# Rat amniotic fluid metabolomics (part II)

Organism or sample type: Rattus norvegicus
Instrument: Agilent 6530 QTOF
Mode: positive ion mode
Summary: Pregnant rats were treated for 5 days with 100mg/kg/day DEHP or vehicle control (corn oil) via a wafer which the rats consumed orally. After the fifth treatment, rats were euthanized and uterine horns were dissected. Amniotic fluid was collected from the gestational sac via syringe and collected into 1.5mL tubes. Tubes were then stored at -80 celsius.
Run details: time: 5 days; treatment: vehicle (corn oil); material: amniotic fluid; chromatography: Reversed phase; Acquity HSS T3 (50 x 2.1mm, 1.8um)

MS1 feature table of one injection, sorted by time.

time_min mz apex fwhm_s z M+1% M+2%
8.91 923.013 2.0e3 413 - - -
8.92 267.115 3.0e3 4 - - -
8.92 205.568 8.2e3 5 2 35 -
8.92 183.573 6.0e3 5 2 29 -
8.92 245.129 3.3e3 4 - - -
8.92 214.575 2.4e3 5 - - -
8.93 371.148 1.1e4 4 1 20 -
8.93 433.118 7.0e3 5 1 24 5
8.93 226.082 5.9e3 5 2 28 -
8.93 204.087 5.5e3 4 2 27 -
8.93 241.158 5.4e3 5 1 21 -
8.93 345.172 2.2e3 6 - - -
8.93 368.141 2.2e3 4 1 28 -
8.94 366.191 2.3e3 5 - - -
8.94 368.137 2.3e3 4 1 26 -
8.99 192.066 5.6e3 6 1 19 -
9.00 252.157 2.3e3 6 - - -
9.02 140.068 2.3e3 420 - - -
9.04 143.996 3.6e3 4 - - -
9.14 170.988 2.0e3 27 - - -
9.16 186.995 1.9e3 22 - - -
9.19 271.116 2.4e3 5 - - -
9.24 184.997 3.4e3 5 - - -
9.24 222.960 1.9e3 47 - - -
9.25 169.033 1.9e3 7 - - -
9.27 169.030 2.3e3 7 - - -
9.27 383.065 2.1e3 4 - - -
9.27 321.095 5.1e3 5 1 20 -
9.27 189.547 3.5e3 6 - - -
9.32 134.041 1.9e3 9 - - -
9.33 227.126 2.3e3 9 - - -
9.37 254.175 2.0e3 4 - - -
9.40 136.040 2.1e3 78 - - -
9.41 170.990 1.9e3 12 - - -
9.42 143.997 4.3e3 30 - - -
9.46 143.033 2.5e3 95 - - -
9.47 276.126 3.6e3 4 1 22 -
9.47 481.263 3.7e3 5 1 28 -
9.51 158.008 4.8e3 527 - - -
9.52 184.994 4.0e3 70 - - -
9.52 116.029 2.5e3 80 - - -
9.56 204.106 4.6e3 5 - - -
9.67 143.960 3.8e3 71 - - -
9.69 170.989 2.2e3 32 - - -
9.78 186.994 2.0e3 15 - - -
9.85 116.069 2.0e3 250 - - -
9.86 186.993 2.0e3 31 - - -
9.89 199.130 2.0e3 7 - - -
9.96 313.199 2.5e3 6 1 24 -
9.99 475.325 6.7e3 6 1 25 7
10.06 163.133 3.3e3 5 - - -
10.10 168.985 2.1e3 41 - - -
10.11 230.145 6.6e3 6 1 12 -
10.11 143.959 4.4e3 54 - - -
10.11 525.288 3.4e3 4 1 21 -
10.12 197.082 2.6e3 4 - - -
10.15 173.978 1.9e3 28 - - -
10.17 923.013 2.0e3 93 - - -
10.19 170.991 2.2e3 7 - - -
10.20 209.085 2.4e3 3 - - -
10.23 123.057 5.4e3 5 - - -
10.23 73.066 3.5e3 5 - - -
10.23 291.113 8.2e3 5 1 13 -
10.23 131.107 6.1e3 5 - - -
10.28 144.985 2.2e3 106 - - -
10.36 186.996 2.1e3 9 - - -
10.36 144.983 2.0e3 4 - - -
10.37 73.065 4.3e3 5 1 12 -
10.38 207.159 1.1e4 5 - - -
10.38 291.113 6.7e3 5 1 17 -
10.38 131.107 5.3e3 5 - - -
10.38 123.057 4.1e3 6 - - -
10.39 870.408 2.5e3 3 2 79 -
10.41 151.036 2.6e3 149 - - -
10.43 168.984 2.2e3 24 - - -
10.43 144.985 1.9e3 4 - - -
10.46 386.212 2.0e3 4 - - -
10.49 291.113 4.9e3 5 - - -
10.49 73.066 3.4e3 5 - - -
10.51 243.077 2.1e3 5 - - -
10.53 213.160 2.6e3 6 1 16 -
10.54 143.032 2.5e3 25 - - -
10.61 740.378 2.1e3 28 2 50 -
10.64 233.079 1.2e4 4 1 15 -
10.64 179.105 6.7e3 5 1 14 -
10.65 223.131 2.6e3 14 - - -
10.66 170.990 2.2e3 33 - - -
10.66 213.109 2.1e3 5 - - -
10.66 269.139 2.0e3 9 - - -
10.67 285.096 7.9e3 5 1 14 -
10.70 247.095 5.7e3 5 - - -
10.73 136.040 2.0e3 25 - - -
10.76 211.096 8.4e3 5 1 14 -
10.77 171.102 3.6e3 5 - - -
10.77 134.547 2.6e3 5 - - -
10.77 227.061 2.1e3 5 - - -
10.82 139.964 1.9e3 8 - - -
10.90 168.984 2.6e3 29 - - -
10.90 222.960 2.3e3 123 - - -
10.90 144.988 2.2e3 7 - - -
